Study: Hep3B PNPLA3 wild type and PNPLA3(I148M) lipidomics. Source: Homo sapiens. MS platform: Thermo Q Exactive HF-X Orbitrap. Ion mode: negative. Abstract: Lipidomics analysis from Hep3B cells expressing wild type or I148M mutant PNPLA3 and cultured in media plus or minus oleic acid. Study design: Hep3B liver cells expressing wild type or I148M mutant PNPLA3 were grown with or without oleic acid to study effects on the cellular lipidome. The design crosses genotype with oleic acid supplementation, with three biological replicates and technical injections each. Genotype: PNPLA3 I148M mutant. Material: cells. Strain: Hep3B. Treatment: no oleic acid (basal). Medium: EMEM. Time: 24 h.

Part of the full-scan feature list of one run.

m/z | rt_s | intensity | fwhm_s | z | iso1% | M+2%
1354.7842 | 543 | 1.9e5 | 6 | 1 | 80 | 29
520.9103 | 544 | 4.4e4 | 6 | - | - | -
248.9725 | 544 | 1.3e5 | 94 | - | - | -
813.4925 | 544 | 1.2e5 | 9 | 1 | 47 | -
758.5424 | 544 | 5.8e4 | 11 | 1 | 60 | -
815.5625 | 544 | 4.4e4 | 7 | - | - | -
718.5744 | 545 | 7.1e4 | 13 | - | - | -
834.5103 | 545 | 4.7e4 | 7 | 1 | 82 | -
762.5042 | 546 | 7.3e4 | 9 | - | - | -
875.4605 | 546 | 5.2e4 | 11 | - | - | -
730.4666 | 547 | 1.0e5 | 15 | 1 | 56 | -
401.0826 | 547 | 4.4e4 | 9 | - | - | -
806.4975 | 548 | 2.5e5 | 10 | 1 | 55 | -
891.5201 | 548 | 5.0e4 | 10 | - | - | -
858.4735 | 549 | 1.7e5 | 12 | 1 | 41 | -
703.5902 | 549 | 5.3e4 | 20 | - | - | -
806.4598 | 549 | 4.5e4 | 7 | - | - | -
486.9967 | 549 | 4.0e4 | 25 | - | - | -
701.5844 | 550 | 3.7e5 | 31 | - | - | -
750.6042 | 550 | 1.1e5 | 28 | - | - | -
852.4558 | 550 | 9.7e4 | 14 | - | - | -
926.4600 | 550 | 9.6e4 | 14 | 1 | 49 | -
920.4437 | 550 | 5.7e4 | 14 | - | - | -
728.6032 | 550 | 5.6e4 | 23 | - | - | -
988.4300 | 550 | 5.2e4 | 10 | - | - | -
767.4877 | 551 | 6.4e4 | 6 | - | - | -
711.4811 | 551 | 6.0e4 | 9 | - | - | -
727.6481 | 551 | 5.7e4 | 14 | - | - | -
712.4685 | 551 | 4.1e4 | 8 | - | - | -
739.4877 | 551 | 3.9e4 | 5 | - | - | -
875.5072 | 552 | 9.3e4 | 11 | - | - | -
745.4708 | 552 | 9.2e4 | 11 | - | - | -
718.4670 | 552 | 7.8e4 | 14 | - | - | -
1399.9945 | 552 | 6.1e4 | 6 | 1 | 98 | -
745.1810 | 552 | 5.4e4 | 8 | - | - | -
722.8614 | 552 | 5.3e4 | 13 | - | - | -
629.4426 | 552 | 5.1e4 | 12 | - | - | -
1017.4998 | 552 | 4.9e4 | 7 | - | - | -
356.1440 | 552 | 4.3e4 | 19 | - | - | -
1447.1037 | 553 | 5.9e4 | 8 | - | - | -
795.5877 | 553 | 2.0e5 | 29 | - | - | -
792.5398 | 553 | 1.5e5 | 13 | 1 | 41 | -
1423.0460 | 553 | 1.0e5 | 8 | 1 | 97 | -
949.5121 | 553 | 9.4e4 | 12 | - | - | -
722.1493 | 553 | 5.1e4 | 12 | - | - | -
794.5562 | 554 | 1.8e5 | 14 | - | - | -
702.5875 | 554 | 1.5e5 | 28 | - | - | -
214.3716 | 554 | 9.4e4 | 5 | - | - | -
769.5058 | 555 | 2.0e5 | 8 | 1 | 53 | -
749.5978 | 555 | 1.9e5 | 31 | - | - | -
716.5325 | 555 | 1.7e5 | 9 | - | - | -
802.4639 | 555 | 1.4e5 | 6 | 1 | 41 | -
682.6181 | 555 | 6.3e4 | 6 | - | - | -
344.9790 | 556 | 6.6e4 | 42 | - | - | -
775.6175 | 556 | 5.4e4 | 14 | - | - | -
793.5000 | 556 | 4.0e4 | 7 | - | - | -
868.5706 | 557 | 9.3e4 | 14 | 1 | 53 | -
916.5322 | 557 | 9.1e4 | 18 | - | - | -
844.5701 | 557 | 7.7e4 | 12 | - | - | -
898.5610 | 558 | 3.5e5 | 11 | 1 | 59 | 21
657.4984 | 558 | 1.1e5 | 7 | 1 | 48 | -
1426.0127 | 558 | 5.8e4 | 6 | 1 | 75 | -
717.5354 | 558 | 5.7e4 | 5 | - | - | -
302.8286 | 558 | 5.4e4 | 24 | - | - | -
634.4457 | 559 | 2.1e5 | 9 | 1 | 48 | -
878.4714 | 559 | 1.2e5 | 20 | - | - | -
870.5822 | 559 | 6.5e4 | 18 | - | - | -
316.9476 | 559 | 5.3e4 | 16 | - | - | -
395.3529 | 559 | 4.7e4 | 4 | - | - | -
440.4193 | 559 | 4.3e4 | 11 | - | - | -
1014.4469 | 560 | 7.4e4 | 17 | - | - | -
1449.0635 | 560 | 6.3e4 | 6 | 1 | 70 | -
731.4868 | 560 | 5.7e4 | 5 | - | - | -
718.5741 | 560 | 4.5e4 | 10 | - | - | -
629.4428 | 560 | 4.3e4 | 6 | - | - | -
804.5198 | 561 | 1.3e5 | 15 | - | - | -
952.4761 | 561 | 1.1e5 | 17 | 1 | 56 | -
752.5262 | 561 | 8.6e4 | 21 | - | - | -
946.4587 | 561 | 7.7e4 | 18 | - | - | -
559.4002 | 561 | 7.3e4 | 5 | - | - | -
738.4848 | 561 | 6.6e4 | 10 | - | - | -
1020.4622 | 561 | 6.2e4 | 17 | - | - | -
203.0597 | 561 | 4.8e4 | 29 | - | - | -
817.5045 | 561 | 3.4e5 | 18 | - | - | -
884.4883 | 561 | 2.2e5 | 17 | - | - | -
678.4714 | 561 | 1.6e5 | 14 | 1 | 51 | -
590.4192 | 561 | 1.5e5 | 10 | - | - | -
748.8837 | 561 | 8.1e4 | 20 | - | - | -
879.4742 | 561 | 5.4e4 | 5 | - | - | -
359.0708 | 561 | 4.5e4 | 13 | - | - | -
1054.6536 | 562 | 2.6e5 | 7 | 1 | 41 | -
1452.0263 | 562 | 1.1e5 | 14 | 1 | 87 | -
756.4818 | 562 | 1.0e5 | 19 | - | - | -
748.1294 | 562 | 6.7e4 | 20 | - | - | -
210.8837 | 562 | 4.4e4 | 13 | - | - | -
831.5038 | 563 | 1.1e5 | 6 | 1 | 59 | -
742.5831 | 563 | 7.3e4 | 7 | - | - | -
748.1453 | 563 | 7.1e4 | 17 | - | - | -
748.8992 | 563 | 7.0e4 | 16 | - | - | -
754.5161 | 563 | 5.9e4 | 5 | - | - | -
818.5076 | 564 | 1.1e5 | 18 | - | - | -
885.4917 | 564 | 1.0e5 | 14 | - | - | -
730.4673 | 564 | 8.6e4 | 9 | - | - | -
947.4628 | 564 | 5.1e4 | 8 | - | - | -
530.3098 | 564 | 4.1e4 | 9 | - | - | -
940.5669 | 565 | 2.6e5 | 6 | 1 | 65 | -
748.4504 | 565 | 1.2e5 | 7 | - | - | -
242.9944 | 565 | 5.0e4 | 15 | - | - | -
949.5062 | 566 | 1.9e5 | 6 | 1 | 65 | -
896.4665 | 566 | 1.6e5 | 7 | 1 | 41 | -
1287.7421 | 566 | 1.0e5 | 6 | 1 | 60 | -
1017.4943 | 566 | 8.8e4 | 4 | - | - | -
805.5231 | 566 | 7.7e4 | 13 | - | - | -
964.4549 | 566 | 7.3e4 | 4 | - | - | -
1464.0062 | 566 | 6.6e4 | 8 | 1 | 115 | -
831.6454 | 566 | 5.3e4 | 7 | - | - | -
211.0972 | 566 | 5.2e4 | 16 | - | - | -
810.5041 | 567 | 1.4e5 | 4 | - | - | -
918.5475 | 567 | 8.0e4 | 8 | - | - | -
924.5769 | 567 | 7.9e4 | 12 | 1 | 70 | -
890.4498 | 567 | 5.1e4 | 4 | - | - | -
862.4944 | 567 | 5.0e4 | 13 | - | - | -
764.6066 | 567 | 4.0e4 | 8 | - | - | -
302.8318 | 568 | 5.8e4 | 24 | - | - | -
910.5453 | 569 | 1.6e5 | 8 | - | - | -
754.5056 | 570 | 1.3e5 | 10 | - | - | -
244.9852 | 570 | 1.3e5 | 65 | - | - | -
742.5842 | 570 | 4.9e4 | 8 | - | - | -
866.5167 | 570 | 1.6e5 | 11 | 1 | 50 | -
728.4491 | 570 | 5.6e4 | 4 | - | - | -
742.5505 | 571 | 3.1e5 | 9 | 1 | 32 | -
369.3373 | 571 | 6.4e4 | 10 | - | - | -
280.9829 | 571 | 6.0e4 | 40 | - | - | -
774.1386 | 571 | 5.8e4 | 13 | - | - | -
813.5496 | 571 | 5.8e4 | 16 | - | - | -
744.4836 | 571 | 4.2e4 | 5 | - | - | -
715.5115 | 572 | 2.0e5 | 18 | 1 | 36 | -
975.5214 | 572 | 1.2e5 | 9 | 1 | 61 | -
1478.0420 | 572 | 1.2e5 | 10 | 1 | 81 | 45
978.4923 | 572 | 9.2e4 | 14 | 1 | 44 | -
765.5048 | 572 | 6.4e4 | 14 | - | - | -
1040.4616 | 572 | 6.2e4 | 5 | - | - | -
764.5017 | 572 | 5.7e4 | 8 | - | - | -
1043.5103 | 572 | 5.5e4 | 6 | - | - | -
768.2875 | 572 | 5.4e4 | 9 | - | - | -
486.9964 | 572 | 4.7e4 | 12 | - | - | -
934.5034 | 572 | 4.1e4 | 7 | - | - | -
904.4872 | 573 | 9.2e4 | 16 | - | - | -
972.4748 | 573 | 6.5e4 | 12 | - | - | -
721.5503 | 574 | 2.9e5 | 10 | 1 | 39 | -
652.4559 | 574 | 2.3e5 | 12 | 1 | 40 | -
1504.0555 | 574 | 8.6e4 | 9 | 1 | 101 | -
313.2383 | 574 | 5.6e4 | 17 | - | - | -
910.5032 | 575 | 1.6e5 | 16 | 1 | 58 | -
780.8479 | 575 | 4.8e4 | 6 | - | - | -
226.9657 | 575 | 4.0e4 | 18 | - | - | -
1046.4788 | 576 | 5.0e4 | 9 | - | - | -
736.5171 | 577 | 1.4e5 | 5 | - | - | -
804.5319 | 577 | 1.3e5 | 5 | 1 | 40 | -
706.4666 | 577 | 1.3e5 | 7 | 1 | 39 | -
786.5297 | 577 | 1.0e5 | 17 | - | - | -
890.4464 | 577 | 6.7e4 | 11 | - | - | -
730.5025 | 577 | 6.6e4 | 15 | - | - | -
783.5014 | 577 | 6.5e4 | 12 | - | - | -
221.1543 | 577 | 5.7e4 | 22 | - | - | -
299.2591 | 577 | 4.3e4 | 4 | - | - | -
869.5190 | 578 | 1.5e5 | 5 | 1 | 47 | -
778.4642 | 578 | 1.2e5 | 8 | 1 | 38 | -
812.5443 | 578 | 8.8e4 | 15 | - | - | -
874.4846 | 578 | 7.4e4 | 6 | 1 | 63 | -
783.5860 | 578 | 5.5e4 | 10 | - | - | -
733.5042 | 579 | 2.2e5 | 9 | 1 | 52 | -
214.3734 | 579 | 1.5e5 | 21 | - | - | -
895.5359 | 579 | 7.5e4 | 14 | - | - | -
894.5350 | 579 | 5.4e4 | 5 | - | - | -
271.2280 | 579 | 4.9e4 | 40 | - | - | -
892.5314 | 579 | 2.3e5 | 13 | - | - | -
755.4678 | 579 | 8.8e4 | 4 | - | - | -
737.5781 | 579 | 6.1e4 | 12 | - | - | -
960.5179 | 580 | 8.4e4 | 9 | - | - | -
239.0923 | 580 | 5.6e4 | 12 | - | - | -
242.9943 | 580 | 4.7e4 | 6 | - | - | -
1554.0774 | 580 | 4.7e4 | 5 | - | - | -
854.4960 | 581 | 1.5e5 | 10 | 1 | 54 | -
775.6155 | 581 | 8.4e4 | 19 | - | - | -
219.8782 | 581 | 5.8e4 | 15 | - | - | -
228.9055 | 581 | 5.3e4 | 7 | - | - | -
1363.0349 | 581 | 4.5e4 | 11 | - | - | -
242.1759 | 581 | 3.9e4 | 7 | - | - | -
951.2350 | 582 | 2.4e5 | 6 | - | - | -
774.9201 | 582 | 6.5e4 | 15 | - | - | -
481.4625 | 582 | 6.3e4 | 40 | - | - | -
782.5335 | 582 | 5.4e4 | 4 | - | - | -
952.2350 | 583 | 2.8e5 | 5 | 1 | 85 | 60
893.5356 | 583 | 1.1e5 | 13 | - | - | -
816.6074 | 583 | 1.1e5 | 24 | - | - | -
411.3843 | 583 | 8.1e4 | 33 | - | - | -
871.5350 | 584 | 1.2e5 | 3 | - | - | -
901.5053 | 584 | 1.1e5 | 7 | - | - | -
527.4659 | 584 | 6.4e4 | 8 | - | - | -
573.4165 | 585 | 1.4e5 | 8 | - | - | -
831.6465 | 585 | 7.4e4 | 13 | - | - | -
993.4932 | 586 | 2.2e5 | 5 | 1 | 52 | -
214.3730 | 586 | 2.0e5 | 30 | - | - | -
1587.0473 | 586 | 1.8e5 | 6 | 1 | 62 | 59
681.6152 | 586 | 9.5e4 | 48 | - | - | -
1562.0423 | 586 | 8.7e4 | 6 | - | - | -
1717.0443 | 587 | 2.0e5 | 4 | - | - | -
793.5037 | 587 | 2.0e5 | 7 | - | - | -
1595.0170 | 587 | 1.3e5 | 5 | 1 | 88 | -
474.2859 | 587 | 1.0e5 | 12 | - | - | -
236.1051 | 587 | 1.0e5 | 16 | - | - | -
1225.7428 | 587 | 1.0e5 | 13 | - | - | -
214.3852 | 587 | 9.8e4 | 6 | - | - | -
212.9104 | 587 | 8.4e4 | 21 | - | - | -
866.4507 | 587 | 8.4e4 | 9 | - | - | -
302.8302 | 587 | 8.2e4 | 20 | - | - | -
715.6119 | 587 | 7.9e4 | 32 | - | - | -
842.5575 | 587 | 7.4e4 | 6 | - | - | -
723.6256 | 587 | 6.1e4 | 10 | - | - | -
762.5297 | 588 | 1.6e5 | 4 | - | - | -
214.1345 | 588 | 1.6e5 | 109 | - | - | -
1339.7345 | 588 | 9.9e4 | 11 | 1 | 74 | -
732.5211 | 588 | 9.7e4 | 12 | - | - | -
227.0921 | 588 | 5.8e4 | 12 | - | - | -
1742.0566 | 588 | 1.5e5 | 3 | 1 | 104 | -
872.4681 | 588 | 1.3e5 | 9 | - | - | -
482.3353 | 588 | 5.2e4 | 19 | - | - | -
762.6001 | 589 | 3.5e5 | 24 | 1 | 71 | 19
214.3767 | 589 | 1.8e5 | 4 | - | - | -
1613.0642 | 589 | 1.7e5 | 11 | 1 | 120 | -
860.5899 | 589 | 1.6e5 | 14 | - | - | -
727.6000 | 589 | 1.5e5 | 16 | 1 | 44 | -
794.5563 | 589 | 1.5e5 | 9 | - | - | -
1573.0890 | 589 | 1.5e5 | 7 | - | - | -
1623.0368 | 589 | 1.0e5 | 3 | - | - | -
220.8895 | 589 | 8.9e4 | 9 | - | - | -
293.1758 | 590 | 3.7e5 | 22 | - | - | -
797.5345 | 590 | 3.6e5 | 27 | - | - | -
674.5323 | 590 | 2.0e5 | 10 | - | - | -
1621.0319 | 590 | 1.7e5 | 4 | - | - | -
742.6321 | 590 | 1.4e5 | 12 | 1 | 45 | -
727.6484 | 590 | 1.1e5 | 17 | - | - | -
1791.0584 | 590 | 9.6e4 | 6 | - | - | -
220.8834 | 590 | 9.4e4 | 9 | - | - | -
221.1348 | 590 | 6.9e4 | 6 | - | - | -
1768.0740 | 591 | 2.9e5 | 7 | 1 | 134 | 61
900.5761 | 591 | 2.6e5 | 19 | 1 | 56 | -
481.3321 | 591 | 1.9e5 | 16 | - | - | -
841.6277 | 591 | 8.6e4 | 13 | - | - | -
967.4957 | 591 | 8.2e4 | 6 | - | - | -
221.1544 | 591 | 8.2e4 | 13 | - | - | -
819.5186 | 592 | 2.6e5 | 10 | 1 | 62 | -
859.5859 | 592 | 2.1e5 | 13 | - | - | -
891.2363 | 592 | 1.7e5 | 7 | - | - | -
875.9329 | 592 | 1.3e5 | 6 | - | - | -
1617.0173 | 592 | 8.7e4 | 9 | - | - | -
224.8797 | 592 | 6.9e4 | 7 | - | - | -
271.2279 | 592 | 5.3e4 | 10 | - | - | -
221.1401 | 592 | 4.8e4 | 6 | - | - | -
1019.5091 | 593 | 3.4e5 | 10 | 1 | 61 | 20
1013.4927 | 593 | 2.2e5 | 10 | 1 | 60 | -
883.0365 | 593 | 1.1e5 | 8 | - | - | -
1081.4791 | 593 | 1.0e5 | 10 | - | - | -
910.5048 | 593 | 7.5e4 | 6 | - | - | -
1640.0819 | 593 | 7.5e4 | 8 | - | - | -
771.5779 | 593 | 6.0e4 | 5 | - | - | -
1149.4672 | 593 | 6.0e4 | 5 | - | - | -
1087.4952 | 594 | 1.5e5 | 8 | 1 | 48 | -
884.4364 | 594 | 1.4e5 | 9 | - | - | -
765.5258 | 594 | 1.3e5 | 8 | - | - | -
830.5955 | 594 | 7.6e4 | 15 | - | - | -
220.8771 | 594 | 6.3e4 | 25 | - | - | -
861.5923 | 594 | 5.9e4 | 4 | - | - | -
719.5276 | 594 | 5.5e4 | 11 | - | - | -
440.4191 | 594 | 5.1e4 | 10 | - | - | -
299.9189 | 595 | 2.2e5 | 19 | - | - | -
839.6182 | 595 | 1.1e5 | 19 | - | - | -
271.0159 | 595 | 9.7e4 | 13 | - | - | -
868.5322 | 595 | 2.0e5 | 16 | - | - | -
922.6112 | 595 | 1.5e5 | 13 | 1 | 67 | -
870.5371 | 595 | 6.5e4 | 10 | - | - | -
645.4500 | 595 | 5.6e4 | 12 | - | - | -
232.9311 | 595 | 5.1e4 | 7 | - | - | -
210.8837 | 596 | 4.5e4 | 8 | - | - | -
800.4739 | 597 | 8.8e4 | 6 | - | - | -
715.6123 | 597 | 8.2e4 | 17 | - | - | -
836.5447 | 598 | 3.7e5 | 16 | 1 | 55 | -
754.4640 | 598 | 1.9e5 | 13 | - | - | -
664.4774 | 598 | 1.3e5 | 9 | 1 | 36 | -
850.4872 | 598 | 9.8e4 | 9 | - | - | -
816.4359 | 598 | 8.1e4 | 9 | - | - | -
596.4895 | 598 | 5.5e4 | 5 | - | - | -
674.4768 | 598 | 4.8e4 | 9 | - | - | -
763.5620 | 599 | 3.3e5 | 8 | 1 | 38 | 15
911.5562 | 599 | 1.6e5 | 10 | - | - | -
869.5343 | 599 | 1.3e5 | 16 | - | - | -
822.4522 | 599 | 8.0e4 | 12 | - | - | -
787.4751 | 599 | 6.7e4 | 8 | - | - | -
300.0965 | 599 | 6.5e4 | 21 | - | - | -
718.4825 | 600 | 2.0e5 | 6 | - | - | -
676.4918 | 600 | 1.6e5 | 8 | 1 | 33 | -
816.5057 | 600 | 9.8e4 | 35 | - | - | -
848.4680 | 600 | 7.1e4 | 7 | - | - | -
228.9054 | 600 | 7.0e4 | 13 | - | - | -
767.5298 | 600 | 6.7e4 | 10 | - | - | -
936.5188 | 600 | 6.3e4 | 11 | - | - | -
766.5618 | 600 | 4.5e4 | 6 | - | - | -
771.5742 | 600 | 4.3e4 | 5 | - | - | -
250.9645 | 600 | 3.9e4 | 5 | - | - | -
838.5533 | 601 | 6.7e4 | 12 | - | - | -
780.4804 | 602 | 1.8e5 | 8 | 1 | 46 | -
529.3900 | 602 | 8.2e4 | 11 | - | - | -
329.0324 | 602 | 6.0e4 | 11 | - | - | -
203.0598 | 602 | 5.0e4 | 9 | - | - | -
713.5284 | 602 | 4.3e4 | 6 | - | - | -
830.4958 | 603 | 1.0e5 | 12 | - | - | -
927.5221 | 604 | 5.4e4 | 6 | - | - | -
759.5645 | 604 | 1.5e5 | 14 | - | - | -
749.6023 | 604 | 6.5e4 | 21 | - | - | -
1068.6045 | 604 | 5.3e4 | 5 | - | - | -
619.4667 | 604 | 4.8e4 | 9 | - | - | -
862.5612 | 605 | 3.8e5 | 12 | 1 | 56 | 18
730.5481 | 605 | 2.7e5 | 10 | 1 | 46 | -
1297.7649 | 605 | 7.1e4 | 8 | - | - | -
813.4912 | 605 | 5.8e4 | 7 | - | - | -
302.8335 | 605 | 4.6e4 | 8 | - | - | -
242.1759 | 605 | 4.0e4 | 12 | - | - | -
960.5201 | 606 | 2.6e5 | 12 | 1 | 64 | -
1028.5083 | 606 | 9.8e4 | 13 | 1 | 79 | -
1022.4911 | 606 | 9.8e4 | 10 | - | - | -
824.1327 | 606 | 8.5e4 | 6 | - | - | -
1580.0910 | 606 | 6.8e4 | 10 | 1 | 114 | -
939.5286 | 606 | 6.7e4 | 10 | - | - | -
876.5045 | 606 | 5.4e4 | 4 | - | - | -
206.0130 | 606 | 4.3e4 | 5 | - | - | -
1604.0898 | 607 | 3.3e5 | 7 | 1 | 101 | 54
769.5031 | 607 | 3.2e5 | 8 | 1 | 46 | -
954.5024 | 607 | 1.9e5 | 9 | 1 | 64 | -
824.9824 | 607 | 1.5e5 | 5 | 2 | 92 | -
926.5927 | 607 | 1.3e5 | 11 | 1 | 57 | -
825.6398 | 607 | 1.2e5 | 5 | - | - | -
814.5160 | 607 | 1.0e5 | 14 | - | - | -
206.1358 | 607 | 9.3e4 | 14 | - | - | -
785.5360 | 607 | 8.9e4 | 7 | - | - | -
908.5073 | 607 | 6.9e4 | 12 | - | - | -
825.9780 | 607 | 6.9e4 | 8 | - | - | -
216.8792 | 607 | 6.5e4 | 10 | - | - | -
206.3919 | 607 | 5.6e4 | 6 | - | - | -
1588.0595 | 607 | 5.0e4 | 6 | - | - | -
527.4676 | 607 | 4.8e4 | 7 | - | - | -
845.5200 | 608 | 1.6e5 | 6 | 1 | 41 | -
824.0907 | 608 | 1.1e5 | 7 | 1 | 56 | -
760.5692 | 608 | 9.7e4 | 10 | - | - | -
206.1415 | 608 | 9.6e4 | 12 | - | - | -
1672.0758 | 608 | 8.2e4 | 7 | - | - | -
1554.0741 | 608 | 8.0e4 | 13 | 1 | 77 | -
831.4876 | 609 | 1.5e5 | 11 | - | - | -
817.6926 | 609 | 1.3e5 | 9 | - | - | -
1848.2140 | 609 | 9.6e4 | 5 | 1 | 102 | 48
818.6812 | 609 | 7.9e4 | 10 | - | - | -
206.3872 | 609 | 5.4e4 | 7 | - | - | -
835.5316 | 610 | 3.2e5 | 13 | - | - | -
1630.1067 | 610 | 1.6e5 | 9 | 1 | 93 | 57
938.5264 | 610 | 9.0e4 | 13 | - | - | -
660.4615 | 610 | 7.4e4 | 20 | - | - | -
725.4977 | 610 | 5.5e4 | 7 | - | - | -
1022.6622 | 611 | 2.6e5 | 11 | 1 | 93 | 25
1136.6551 | 611 | 2.5e5 | 5 | 1 | 41 | -
222.8778 | 611 | 1.1e5 | 11 | - | - | -
854.5722 | 611 | 8.0e4 | 11 | - | - | -
761.5085 | 611 | 7.4e4 | 6 | - | - | -
795.5183 | 612 | 2.1e5 | 13 | 1 | 80 | -
830.5189 | 613 | 1.7e5 | 11 | 1 | 46 | -
440.4194 | 613 | 5.2e4 | 9 | - | - | -
918.5482 | 613 | 3.4e5 | 12 | 1 | 59 | -
791.5488 | 613 | 1.3e5 | 22 | - | - | -
986.5341 | 613 | 9.2e4 | 12 | - | - | -
313.2383 | 613 | 6.7e4 | 7 | - | - | -
871.5338 | 614 | 3.2e5 | 12 | 1 | 63 | -
895.5347 | 614 | 2.8e5 | 5 | 1 | 61 | -
1542.0599 | 615 | 2.0e5 | 18 | 1 | 95 | -
872.4679 | 615 | 2.0e5 | 9 | 1 | 69 | -
838.5398 | 615 | 1.3e5 | 5 | - | - | -
736.1324 | 615 | 1.0e5 | 8 | - | - | -
703.5106 | 615 | 1.0e5 | 28 | - | - | -
940.4532 | 615 | 7.3e4 | 5 | - | - | -
1473.9883 | 616 | 2.3e5 | 5 | 1 | 93 | 46
1516.0371 | 616 | 1.7e5 | 9 | 1 | 106 | -
866.4499 | 617 | 1.8e5 | 6 | 1 | 50 | -
730.7016 | 617 | 1.4e5 | 6 | - | - | -
742.3508 | 617 | 1.3e5 | 5 | - | - | -
708.5183 | 617 | 1.1e5 | 10 | - | - | -
736.8696 | 618 | 1.1e5 | 7 | - | - | -
302.8322 | 618 | 8.4e4 | 25 | - | - | -
1492.0377 | 618 | 7.2e4 | 8 | 1 | 131 | -
1500.0055 | 619 | 2.1e5 | 6 | 1 | 93 | 54
1544.0636 | 619 | 1.6e5 | 12 | - | - | -
619.4662 | 619 | 6.3e4 | 7 | - | - | -
848.5506 | 620 | 3.2e5 | 8 | 1 | 44 | -
